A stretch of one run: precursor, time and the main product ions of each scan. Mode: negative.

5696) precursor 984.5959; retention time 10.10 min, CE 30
191.0519 / 298
277.2148 / 647
278.2247 / 1000
379.1260 / 633
397.1313 / 729

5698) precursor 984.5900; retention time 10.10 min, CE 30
278.2187 / 603
317.0582 / 1000

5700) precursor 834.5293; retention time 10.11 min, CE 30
788.6230 / 314
834.5237 / 1000

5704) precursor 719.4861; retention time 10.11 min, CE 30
193.9166 / 220
483.2740 / 1000

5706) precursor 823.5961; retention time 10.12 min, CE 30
382.3326 / 396
787.6154 / 1000

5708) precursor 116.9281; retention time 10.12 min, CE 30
100.9263 / 1000

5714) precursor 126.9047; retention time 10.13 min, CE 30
126.9044 / 1000

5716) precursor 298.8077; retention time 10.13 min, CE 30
126.9042 / 1000

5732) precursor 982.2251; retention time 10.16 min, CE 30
125.0236 / 32
161.0453 / 55
179.0560 / 52
235.0828 / 78
277.2176 / 1000
278.2210 / 494
287.0777 / 37
305.0872 / 49
379.1253 / 477
380.1289 / 185
397.1364 / 766
398.1394 / 357
415.1461 / 102
416.1500 / 40
566.3060 / 31
657.3508 / 250
658.3543 / 471
675.3606 / 178
676.3664 / 253
936.5784 / 153

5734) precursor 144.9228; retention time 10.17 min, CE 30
100.9327 / 1000

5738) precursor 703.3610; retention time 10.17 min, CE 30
275.2014 / 132
277.2173 / 1000
657.3541 / 262

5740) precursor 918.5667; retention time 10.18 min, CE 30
130.9430 / 1000

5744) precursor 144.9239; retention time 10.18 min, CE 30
100.9325 / 1000

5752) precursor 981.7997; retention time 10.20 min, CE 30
125.0235 / 37
235.0835 / 80
277.2175 / 1000
287.0785 / 39
305.0887 / 43
379.1260 / 420
397.1356 / 753
415.1482 / 108
657.3513 / 402
675.3607 / 277
935.5762 / 108

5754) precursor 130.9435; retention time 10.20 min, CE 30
100.9319 / 1000

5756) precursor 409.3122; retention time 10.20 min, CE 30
335.2359 / 62
409.3118 / 1000

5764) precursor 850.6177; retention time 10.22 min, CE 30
814.6380 / 1000
850.6211 / 528

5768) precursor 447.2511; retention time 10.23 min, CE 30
279.2328 / 1000

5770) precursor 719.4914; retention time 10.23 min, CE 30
253.2192 / 251
255.2364 / 211
483.2732 / 1000
678.7900 / 74

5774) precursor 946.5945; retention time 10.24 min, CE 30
100.9332 / 279
130.9439 / 1000
657.3519 / 362

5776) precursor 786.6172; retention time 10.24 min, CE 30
187.7374 / 1000
382.3368 / 795

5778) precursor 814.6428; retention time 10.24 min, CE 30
814.6424 / 1000

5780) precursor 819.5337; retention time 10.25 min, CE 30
550.7741 / 144
819.5322 / 1000

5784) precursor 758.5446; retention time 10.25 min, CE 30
712.5406 / 1000

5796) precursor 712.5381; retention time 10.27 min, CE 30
532.4854 / 1000

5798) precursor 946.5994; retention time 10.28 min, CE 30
100.9341 / 247
130.9437 / 1000
494.4686 / 68

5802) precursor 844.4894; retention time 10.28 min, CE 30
100.9329 / 284
130.9436 / 1000
717.1473 / 68

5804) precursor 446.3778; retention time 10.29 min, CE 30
163.0758 / 248
446.3776 / 1000

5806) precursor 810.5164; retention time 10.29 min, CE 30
152.7206 / 1000

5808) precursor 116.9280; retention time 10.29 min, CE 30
100.9257 / 1000

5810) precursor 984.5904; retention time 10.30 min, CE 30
277.2150 / 1000
278.2225 / 746
311.7554 / 141
379.1233 / 657
397.1382 / 639
399.1400 / 646

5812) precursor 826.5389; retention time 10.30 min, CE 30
112.9846 / 1000
712.5385 / 564
766.5363 / 743

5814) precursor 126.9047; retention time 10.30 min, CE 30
126.9052 / 1000

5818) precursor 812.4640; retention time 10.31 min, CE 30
469.3319 / 215
776.4419 / 1000

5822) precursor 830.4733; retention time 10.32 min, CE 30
116.9282 / 1000
799.8421 / 76

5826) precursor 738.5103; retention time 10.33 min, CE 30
279.2324 / 1000
738.5144 / 454

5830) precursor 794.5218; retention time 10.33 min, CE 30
413.8625 / 1000

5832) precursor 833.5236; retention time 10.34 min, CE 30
241.0096 / 153
391.2242 / 92
397.1411 / 40
787.6136 / 160
833.5225 / 1000

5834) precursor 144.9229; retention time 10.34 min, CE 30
100.9333 / 1000

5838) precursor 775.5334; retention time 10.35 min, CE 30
439.6811 / 1000

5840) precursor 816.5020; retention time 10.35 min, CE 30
102.9541 / 928
119.9330 / 1000

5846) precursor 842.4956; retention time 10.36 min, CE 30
128.9496 / 1000
130.9444 / 498

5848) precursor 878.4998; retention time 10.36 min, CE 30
164.9559 / 1000

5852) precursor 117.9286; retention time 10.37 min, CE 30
100.9264 / 1000

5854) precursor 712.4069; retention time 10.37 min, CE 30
101.0242 / 107
113.0224 / 57
119.0344 / 117
131.0322 / 36
179.0558 / 133
270.2455 / 68
532.4745 / 1000
550.4854 / 477

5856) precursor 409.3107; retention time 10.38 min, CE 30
335.2367 / 94
409.3126 / 1000

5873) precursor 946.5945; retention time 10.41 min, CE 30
100.9332 / 420
130.9442 / 1000

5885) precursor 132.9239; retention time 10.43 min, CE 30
100.9328 / 1000

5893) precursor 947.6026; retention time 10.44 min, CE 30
100.9334 / 774
130.9427 / 1000
131.9431 / 344

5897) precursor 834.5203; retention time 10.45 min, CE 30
834.5238 / 1000

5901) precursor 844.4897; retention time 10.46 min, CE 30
100.9334 / 396
130.9436 / 1000

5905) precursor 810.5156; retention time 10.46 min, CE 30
218.9190 / 272
482.7625 / 1000

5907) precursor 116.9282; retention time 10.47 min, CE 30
100.9259 / 1000

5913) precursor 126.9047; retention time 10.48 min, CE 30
126.9039 / 1000

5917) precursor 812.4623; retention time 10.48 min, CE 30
776.4457 / 1000
812.4662 / 827

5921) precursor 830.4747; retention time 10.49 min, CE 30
116.9280 / 1000

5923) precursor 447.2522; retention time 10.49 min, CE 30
279.2334 / 1000

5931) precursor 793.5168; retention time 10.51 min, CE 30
793.5158 / 1000

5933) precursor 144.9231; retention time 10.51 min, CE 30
100.9330 / 1000
118.4147 / 241

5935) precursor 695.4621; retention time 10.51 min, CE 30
152.9947 / 389
278.2201 / 249
279.2325 / 1000
281.2383 / 537

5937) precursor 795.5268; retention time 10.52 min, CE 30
578.9393 / 397
795.5267 / 1000

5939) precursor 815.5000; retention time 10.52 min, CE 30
780.8362 / 11
815.5007 / 1000

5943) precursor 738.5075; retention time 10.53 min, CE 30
279.2336 / 1000
738.5094 / 639

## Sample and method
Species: Ipomoea batatas
Mass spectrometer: Shimadzu LCMS-9030
Extract: 80% methanol
Method: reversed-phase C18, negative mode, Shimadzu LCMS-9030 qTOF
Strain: Atacama
Material: leaves
This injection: sample source: leaves Biological Replication
Data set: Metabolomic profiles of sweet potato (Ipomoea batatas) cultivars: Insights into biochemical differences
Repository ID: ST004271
